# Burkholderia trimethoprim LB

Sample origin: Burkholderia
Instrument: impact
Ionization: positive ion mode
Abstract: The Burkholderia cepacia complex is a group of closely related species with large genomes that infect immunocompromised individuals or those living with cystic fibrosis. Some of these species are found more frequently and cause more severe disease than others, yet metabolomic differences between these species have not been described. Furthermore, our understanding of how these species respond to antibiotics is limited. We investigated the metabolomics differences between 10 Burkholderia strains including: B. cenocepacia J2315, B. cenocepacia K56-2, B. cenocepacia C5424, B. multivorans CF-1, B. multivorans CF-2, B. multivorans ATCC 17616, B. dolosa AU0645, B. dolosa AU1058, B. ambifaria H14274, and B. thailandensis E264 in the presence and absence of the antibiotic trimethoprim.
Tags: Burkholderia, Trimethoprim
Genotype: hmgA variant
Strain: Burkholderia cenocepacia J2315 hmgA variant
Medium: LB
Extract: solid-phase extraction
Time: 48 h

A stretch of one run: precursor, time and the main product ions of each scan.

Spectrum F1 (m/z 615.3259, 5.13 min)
peak_mz, I(rel)
70.069, 702
136.084, 999
183.162, 304
217.147, 640
229.170, 267
230.128, 311
235.159, 543
245.144, 314
263.156, 492
337.245, 488
341.203, 323
359.217, 552
484.297, 496
484.797, 358

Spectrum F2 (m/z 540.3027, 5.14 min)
peak_mz, I(rel)
70.069, 225
86.101, 150
141.111, 53
155.127, 86
183.124, 68
183.160, 56
200.152, 510
211.158, 59
215.152, 999
216.155, 109
228.149, 293
308.217, 74
316.206, 98
426.772, 59

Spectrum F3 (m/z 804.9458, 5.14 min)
peak_mz, I(rel)
70.069, 39
127.094, 41
155.091, 156
229.169, 999
230.172, 118
274.172, 32
302.169, 103
308.216, 51
376.247, 71
530.331, 988
531.335, 291
532.338, 53
638.392, 38

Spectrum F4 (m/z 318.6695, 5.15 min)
peak_mz, I(rel)
70.069, 669
86.102, 148
116.077, 999
117.081, 65
119.056, 59
120.088, 719
121.091, 71
136.084, 383
233.143, 240
233.180, 132
234.148, 60
247.159, 84
261.141, 103
261.177, 241

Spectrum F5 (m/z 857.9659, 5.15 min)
peak_mz, I(rel)
229.169, 362
233.143, 385
261.140, 759
261.174, 123
262.145, 106
358.236, 115
376.211, 924
377.216, 173
530.331, 327
636.380, 999
637.384, 367
638.390, 121
852.538, 171
853.538, 103

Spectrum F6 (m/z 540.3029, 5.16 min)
peak_mz, I(rel)
70.069, 238
86.102, 173
141.111, 49
155.127, 96
183.124, 78
200.152, 492
201.156, 53
211.157, 55
215.152, 999
216.155, 102
228.148, 307
308.218, 73
316.208, 88
426.774, 59

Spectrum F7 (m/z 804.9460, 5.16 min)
peak_mz, I(rel)
70.069, 43
120.088, 31
127.094, 46
155.091, 145
229.169, 999
230.172, 120
302.169, 92
308.216, 48
376.247, 74
399.229, 32
530.331, 931
531.334, 272
532.338, 45
638.391, 43

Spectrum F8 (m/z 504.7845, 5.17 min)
peak_mz, I(rel)
70.069, 361
72.085, 51
86.102, 86
101.077, 60
197.141, 60
198.137, 53
213.100, 100
215.152, 39
226.134, 173
229.170, 177
230.128, 999
231.131, 116
325.209, 52
339.224, 59

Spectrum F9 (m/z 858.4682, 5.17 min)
peak_mz, I(rel)
229.169, 313
233.143, 420
261.140, 774
261.175, 132
262.143, 123
358.237, 104
376.211, 899
377.214, 176
530.332, 288
531.335, 104
636.381, 999
637.382, 365
638.391, 153
852.536, 166

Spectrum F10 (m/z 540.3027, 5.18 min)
peak_mz, I(rel)
70.069, 241
86.101, 157
141.111, 57
155.127, 92
183.124, 65
200.152, 472
201.155, 56
215.152, 999
216.155, 107
228.148, 255
308.217, 84
316.206, 90
426.772, 56
427.277, 50

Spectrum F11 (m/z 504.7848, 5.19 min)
peak_mz, I(rel)
70.069, 258
72.085, 66
86.102, 70
101.077, 53
133.069, 51
197.142, 42
198.137, 45
213.100, 85
226.133, 163
229.169, 82
230.128, 999
231.131, 106
339.225, 51
468.274, 47

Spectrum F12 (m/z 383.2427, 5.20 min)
peak_mz, I(rel)
70.069, 669
72.085, 150
86.101, 682
130.057, 162
147.085, 354
169.145, 173
183.161, 133
185.177, 478
211.157, 125
213.173, 396
227.117, 145
244.145, 999
245.148, 135
310.233, 104
